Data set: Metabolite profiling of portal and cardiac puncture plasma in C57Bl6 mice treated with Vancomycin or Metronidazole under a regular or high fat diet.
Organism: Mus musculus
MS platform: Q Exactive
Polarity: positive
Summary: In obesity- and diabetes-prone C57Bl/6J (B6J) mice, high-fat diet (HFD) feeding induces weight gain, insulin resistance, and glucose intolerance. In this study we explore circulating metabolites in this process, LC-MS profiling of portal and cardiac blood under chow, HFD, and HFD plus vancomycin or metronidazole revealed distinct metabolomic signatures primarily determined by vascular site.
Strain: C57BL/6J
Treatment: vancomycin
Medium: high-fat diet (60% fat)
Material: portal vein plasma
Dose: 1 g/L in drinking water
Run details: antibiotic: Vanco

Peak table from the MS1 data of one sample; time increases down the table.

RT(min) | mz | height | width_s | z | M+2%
8.53 | 153.069 | 3.9e5 | 1 | 2 | -
8.55 | 132.101 | 3.2e5 | 25 | - | -
8.55 | 387.305 | 2.9e5 | 3 | 1 | -
8.56 | 181.987 | 2.0e5 | 16 | - | -
8.56 | 144.555 | 1.9e5 | 1 | - | -
8.57 | 123.080 | 2.2e5 | 9 | - | -
8.59 | 343.085 | 1.5e6 | 3 | 1 | 9
8.59 | 327.111 | 1.4e6 | 3 | 1 | 4
8.59 | 288.103 | 4.4e5 | 4 | 1 | 3
8.59 | 154.067 | 3.8e5 | 3 | 2 | -
8.59 | 609.251 | 3.4e5 | 3 | 1 | -
8.59 | 194.095 | 3.0e5 | 3 | - | -
8.59 | 173.091 | 2.1e5 | 3 | 1 | -
8.59 | 174.580 | 1.7e5 | 4 | - | -
8.60 | 144.555 | 2.6e5 | 3 | - | -
8.60 | 198.087 | 4.0e5 | 3 | - | -
8.61 | 104.070 | 5.9e5 | 1 | - | -
8.62 | 355.009 | 3.7e5 | 5 | - | -
8.62 | 357.005 | 2.2e5 | 5 | 1 | 67
8.63 | 216.062 | 1.5e6 | 4 | 1 | 2
8.63 | 221.168 | 1.6e6 | 4 | 2 | -
8.63 | 262.127 | 2.4e5 | 3 | 1 | -
8.63 | 238.043 | 1.9e5 | 4 | - | -
8.64 | 255.089 | 3.2e5 | 4 | - | -
8.64 | 104.070 | 2.8e6 | 1 | - | -
8.64 | 246.132 | 2.6e5 | 4 | - | -
8.64 | 277.071 | 2.1e5 | 3 | - | -
8.64 | 144.101 | 2.2e5 | 4 | 1 | -
8.64 | 230.185 | 1.8e5 | 4 | 1 | -
8.65 | 253.182 | 3.6e5 | 5 | 2 | -
8.65 | 173.077 | 2.6e5 | 17 | 1 | -
8.66 | 584.352 | 1.6e6 | 8 | 2 | -
8.66 | 245.159 | 5.7e5 | 4 | 1 | -
8.66 | 284.206 | 5.1e5 | 6 | 2 | -
8.66 | 176.127 | 2.0e5 | 4 | 1 | -
8.67 | 256.211 | 9.4e5 | 3 | 1 | -
8.67 | 110.008 | 6.8e5 | 1 | - | -
8.68 | 261.142 | 4.5e5 | 3 | 1 | -
8.70 | 276.117 | 9.9e5 | 4 | 1 | -
8.70 | 217.103 | 2.3e5 | 14 | - | -
8.70 | 244.211 | 2.4e6 | 4 | 1 | -
8.70 | 110.008 | 1.5e6 | 2 | - | -
8.70 | 192.061 | 8.0e5 | 9 | 1 | -
8.70 | 130.016 | 3.0e5 | 7 | - | -
8.70 | 239.147 | 2.5e5 | 42 | - | -
8.70 | 128.018 | 1.9e6 | 7 | - | -
8.71 | 102.127 | 2.6e6 | 4 | - | -
8.71 | 144.981 | 3.7e5 | 20 | - | -
8.71 | 265.014 | 2.6e5 | 4 | - | -
8.72 | 110.008 | 1.7e6 | 4 | 1 | -
8.72 | 205.119 | 1.1e6 | 4 | - | -
8.72 | 226.103 | 7.1e5 | 4 | - | -
8.72 | 354.009 | 1.7e5 | 4 | - | -
8.72 | 85.027 | 7.3e5 | 3 | - | -
8.72 | 167.030 | 1.6e5 | 4 | - | -
8.73 | 94.044 | 4.5e5 | 6 | - | -
8.73 | 145.049 | 5.9e5 | 4 | - | -
8.73 | 112.005 | 3.1e5 | 6 | - | -
8.73 | 407.235 | 3.0e5 | 2 | - | -
8.73 | 231.096 | 1.7e5 | 4 | - | -
8.74 | 195.122 | 7.1e5 | 43 | - | -
8.74 | 152.038 | 4.8e5 | 8 | - | -
8.74 | 129.019 | 3.0e5 | 6 | - | -
8.74 | 330.146 | 2.8e5 | 4 | - | -
8.74 | 153.032 | 1.5e6 | 8 | - | -
8.74 | 171.042 | 1.7e5 | 6 | - | -
8.74 | 85.028 | 6.7e5 | 2 | - | -
8.74 | 146.979 | 2.1e5 | 22 | - | -
8.75 | 162.075 | 2.6e5 | 10 | - | -
8.75 | 169.045 | 1.1e6 | 9 | 1 | -
8.76 | 129.065 | 7.3e5 | 4 | - | -
8.76 | 391.281 | 2.3e5 | 18 | - | -
8.76 | 166.052 | 2.6e6 | 3 | 1 | 5
8.76 | 248.147 | 1.6e6 | 4 | 1 | -
8.76 | 272.206 | 2.6e5 | 4 | - | -
8.76 | 353.007 | 2.5e5 | 4 | - | -
8.76 | 306.152 | 2.4e5 | 4 | - | -
8.77 | 148.132 | 5.4e5 | 4 | 1 | -
8.77 | 103.130 | 2.4e5 | 26 | - | -
8.78 | 166.052 | 2.8e6 | 2 | 1 | -
8.78 | 262.163 | 2.3e6 | 3 | 1 | -
8.78 | 370.997 | 3.3e5 | 4 | - | -
8.78 | 196.153 | 2.2e5 | 10 | - | -
8.78 | 606.867 | 1.0e6 | 8 | 2 | -
8.79 | 102.127 | 2.7e6 | 5 | - | -
8.79 | 104.106 | 9.4e5 | 5 | - | -
8.79 | 188.034 | 2.8e5 | 4 | - | -
8.79 | 245.159 | 2.1e5 | 4 | - | -
8.80 | 606.365 | 1.8e6 | 9 | - | -
8.80 | 128.018 | 9.6e5 | 3 | - | -
8.80 | 159.075 | 4.9e5 | 3 | 1 | -
8.81 | 84.959 | 2.1e5 | 1 | - | -
8.82 | 167.012 | 1.3e6 | 2 | - | -
8.82 | 125.985 | 1.3e6 | 2 | - | -
8.82 | 147.114 | 1.9e5 | 3 | 1 | -
8.83 | 163.115 | 2.9e6 | 1 | - | -
8.83 | 132.137 | 2.3e5 | 4 | - | -
8.83 | 296.043 | 1.6e5 | 6 | - | -
8.84 | 221.168 | 2.7e5 | 3 | 2 | -
8.86 | 584.352 | 4.5e5 | 8 | 2 | -
